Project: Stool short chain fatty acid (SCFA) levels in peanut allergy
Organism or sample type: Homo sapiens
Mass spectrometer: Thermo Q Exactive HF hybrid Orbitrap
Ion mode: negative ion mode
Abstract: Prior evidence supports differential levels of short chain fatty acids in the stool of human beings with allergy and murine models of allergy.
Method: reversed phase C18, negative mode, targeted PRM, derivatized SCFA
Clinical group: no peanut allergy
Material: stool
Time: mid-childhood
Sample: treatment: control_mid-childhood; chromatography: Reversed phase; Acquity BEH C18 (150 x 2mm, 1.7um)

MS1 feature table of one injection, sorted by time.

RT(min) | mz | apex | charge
4.02 | 172.028 | 1.7e4 | -
4.05 | 193.926 | 1.1e4 | -
4.05 | 337.890 | 7.3e3 | -
4.06 | 310.080 | 1.3e4 | -
4.06 | 406.847 | 1.2e4 | -
4.06 | 174.828 | 8.6e3 | -
4.06 | 221.842 | 2.2e4 | -
4.06 | 385.834 | 9.0e3 | -
4.06 | 236.912 | 8.7e3 | -
4.06 | 248.919 | 8.6e3 | -
4.07 | 258.819 | 1.5e4 | -
4.07 | 340.855 | 1.4e4 | -
4.07 | 191.867 | 1.4e4 | -
4.07 | 253.827 | 1.3e4 | -
4.07 | 261.814 | 1.3e4 | -
4.07 | 172.871 | 1.1e4 | -
4.07 | 310.865 | 1.1e4 | -
4.07 | 233.936 | 1.1e4 | -
4.07 | 198.885 | 2.4e4 | -
4.07 | 256.822 | 1.5e4 | -
4.07 | 294.831 | 1.3e4 | -
4.07 | 290.873 | 1.1e4 | -
4.07 | 197.066 | 1.1e4 | -
4.08 | 281.915 | 1.6e4 | -
4.08 | 320.865 | 1.3e4 | -
4.08 | 159.981 | 1.1e4 | -
4.08 | 218.866 | 1.1e4 | -
4.08 | 184.897 | 2.3e4 | -
4.08 | 291.854 | 1.0e4 | -
4.09 | 358.842 | 2.1e4 | -
4.09 | 161.849 | 1.9e4 | -
4.09 | 216.869 | 1.9e4 | -
4.09 | 150.934 | 1.8e4 | -
4.09 | 258.857 | 1.5e4 | -
4.09 | 193.815 | 1.5e4 | -
4.09 | 388.801 | 1.4e4 | -
4.09 | 266.855 | 1.4e4 | -
4.09 | 363.876 | 1.2e4 | -
4.09 | 366.870 | 1.2e4 | -
4.09 | 266.873 | 1.1e4 | -
4.09 | 181.899 | 9.4e3 | -
4.09 | 348.860 | 2.2e4 | -
4.09 | 208.825 | 1.5e4 | -
4.09 | 204.937 | 1.2e4 | -
4.09 | 252.884 | 1.1e4 | -
4.09 | 323.873 | 9.0e3 | -
4.09 | 189.851 | 7.4e3 | -
4.09 | 320.871 | 6.7e3 | -
4.10 | 211.918 | 1.6e4 | -
4.10 | 181.839 | 1.6e4 | -
4.10 | 231.871 | 1.2e4 | -
4.10 | 220.950 | 1.2e4 | -
4.10 | 251.882 | 1.1e4 | -
4.10 | 200.890 | 1.0e4 | -
4.10 | 225.846 | 8.2e3 | -
4.10 | 193.926 | 1.9e4 | -
4.10 | 186.892 | 1.8e4 | -
4.10 | 217.884 | 1.3e4 | -
4.10 | 332.847 | 1.2e4 | -
4.10 | 154.868 | 1.2e4 | -
4.10 | 160.917 | 9.9e3 | -
4.10 | 325.845 | 9.2e3 | -
4.10 | 176.952 | 8.3e3 | -
4.10 | 257.847 | 7.3e3 | -
4.10 | 308.891 | 6.9e3 | -
4.11 | 236.878 | 2.4e4 | -
4.11 | 255.858 | 1.9e4 | -
4.11 | 230.909 | 1.7e4 | -
4.11 | 263.856 | 1.2e4 | -
4.11 | 342.856 | 1.2e4 | -
4.11 | 280.825 | 1.1e4 | -
4.11 | 191.019 | 9.3e3 | -
4.11 | 311.875 | 9.3e3 | -
4.11 | 261.920 | 8.9e3 | -
4.11 | 210.834 | 8.7e3 | -
4.11 | 248.900 | 8.2e3 | -
4.11 | 210.921 | 7.9e3 | -
4.11 | 166.894 | 2.2e4 | -
4.11 | 299.991 | 1.8e4 | -
4.11 | 212.911 | 1.1e4 | -
4.11 | 306.860 | 1.0e4 | -
4.11 | 156.865 | 8.6e3 | -
4.11 | 301.824 | 8.3e3 | -
4.12 | 265.887 | 1.5e4 | -
4.12 | 233.856 | 1.5e4 | -
4.12 | 264.910 | 1.4e4 | -
4.12 | 236.888 | 1.2e4 | -
4.12 | 254.880 | 1.0e4 | -
4.12 | 205.029 | 9.3e3 | -
4.12 | 268.869 | 8.6e3 | -
4.12 | 203.879 | 7.4e3 | -
4.12 | 175.924 | 1.8e4 | -
4.12 | 183.913 | 9.7e3 | -
4.12 | 161.856 | 9.1e3 | -
4.12 | 177.865 | 8.6e3 | -
4.12 | 305.918 | 7.6e3 | -
4.12 | 222.903 | 7.0e3 | -
4.12 | 185.006 | 6.0e3 | -
4.13 | 311.852 | 2.2e4 | -
4.13 | 239.887 | 7.7e3 | -
4.13 | 243.947 | 6.7e3 | -
4.13 | 161.902 | 2.4e4 | -
4.13 | 220.849 | 1.6e4 | -
4.13 | 218.869 | 1.2e4 | -
4.13 | 211.914 | 1.2e4 | -
4.13 | 199.851 | 8.2e3 | -
4.14 | 217.854 | 2.3e4 | -
4.14 | 286.913 | 1.1e4 | -
4.14 | 175.941 | 1.1e4 | -
4.14 | 197.885 | 1.1e4 | -
4.14 | 232.859 | 1.1e4 | -
4.14 | 273.924 | 1.0e4 | -
4.14 | 186.914 | 1.0e4 | -
4.14 | 253.820 | 9.8e3 | -
4.14 | 236.858 | 9.3e3 | -
4.14 | 162.933 | 8.2e3 | -
4.14 | 340.860 | 1.5e4 | -
4.14 | 174.929 | 1.5e4 | -
4.14 | 172.957 | 1.4e4 | -
4.14 | 319.810 | 1.3e4 | -
4.14 | 269.926 | 1.0e4 | -
4.15 | 330.900 | 1.8e4 | -
4.15 | 324.883 | 9.1e3 | -
4.15 | 320.904 | 7.4e3 | -
4.15 | 283.947 | 1.7e4 | -
4.15 | 321.904 | 1.7e4 | -
4.15 | 223.848 | 1.4e4 | -
4.15 | 187.894 | 1.3e4 | -
4.15 | 337.890 | 1.3e4 | -
4.15 | 259.897 | 1.1e4 | -
4.15 | 228.964 | 1.0e4 | -
4.15 | 291.875 | 9.5e3 | -
4.15 | 228.994 | 9.4e3 | -
4.15 | 199.047 | 9.2e3 | -
4.15 | 163.061 | 6.7e3 | -
4.15 | 235.990 | 2.2e4 | -
4.15 | 282.954 | 2.2e4 | -
4.15 | 207.984 | 1.6e4 | -
4.15 | 198.895 | 1.5e4 | -
4.15 | 278.854 | 1.2e4 | -
4.15 | 191.019 | 1.2e4 | -
4.15 | 290.873 | 7.5e3 | -
4.15 | 169.907 | 6.8e3 | -
4.16 | 190.947 | 1.8e4 | -
4.16 | 291.884 | 1.4e4 | -
4.16 | 217.902 | 9.8e3 | -
4.16 | 181.947 | 8.7e3 | -
4.16 | 181.931 | 8.7e3 | -
4.16 | 222.906 | 8.4e3 | -
4.16 | 379.840 | 8.1e3 | -
4.16 | 207.890 | 7.7e3 | -
4.16 | 205.892 | 7.5e3 | -
4.16 | 182.988 | 6.9e3 | -
4.16 | 153.030 | 6.2e3 | -
4.16 | 161.913 | 2.0e4 | -
4.16 | 215.887 | 1.8e4 | -
4.16 | 200.881 | 1.6e4 | -
4.16 | 396.892 | 1.4e4 | -
4.16 | 379.822 | 1.3e4 | -
4.16 | 318.876 | 1.2e4 | -
4.16 | 175.887 | 1.1e4 | -
4.16 | 433.872 | 8.9e3 | -
4.16 | 443.866 | 8.1e3 | -
4.16 | 301.824 | 7.9e3 | -
4.16 | 327.860 | 7.7e3 | -
4.16 | 185.878 | 7.1e3 | -
4.16 | 363.870 | 6.6e3 | -
4.17 | 163.941 | 2.4e4 | -
4.17 | 259.856 | 2.2e4 | -
4.17 | 155.931 | 1.3e4 | -
4.17 | 214.859 | 1.2e4 | -
4.17 | 160.917 | 9.5e3 | -
4.17 | 188.949 | 5.8e3 | -
4.17 | 252.884 | 1.6e4 | -
4.17 | 243.926 | 1.2e4 | -
4.17 | 416.848 | 1.0e4 | -
4.17 | 165.041 | 9.0e3 | -
4.17 | 311.875 | 6.8e3 | -
4.18 | 377.844 | 2.0e4 | -
4.18 | 208.840 | 1.3e4 | -
4.18 | 191.019 | 1.3e4 | -
4.18 | 357.858 | 1.3e4 | -
4.18 | 392.847 | 1.2e4 | -
4.18 | 333.899 | 9.7e3 | -
4.18 | 287.914 | 9.0e3 | -
4.18 | 174.915 | 8.8e3 | -
4.18 | 159.878 | 6.6e3 | -
4.18 | 201.906 | 2.4e4 | -
4.18 | 291.866 | 2.1e4 | -
4.18 | 179.892 | 1.7e4 | -
4.18 | 207.878 | 1.7e4 | -
4.18 | 387.835 | 1.0e4 | -
4.18 | 272.921 | 9.9e3 | -
4.18 | 397.827 | 9.1e3 | -
4.18 | 205.787 | 7.7e3 | -
4.18 | 268.869 | 7.5e3 | -
4.18 | 320.871 | 7.3e3 | -
4.18 | 207.784 | 7.3e3 | -
4.18 | 198.903 | 6.8e3 | -
4.19 | 314.875 | 1.6e4 | -
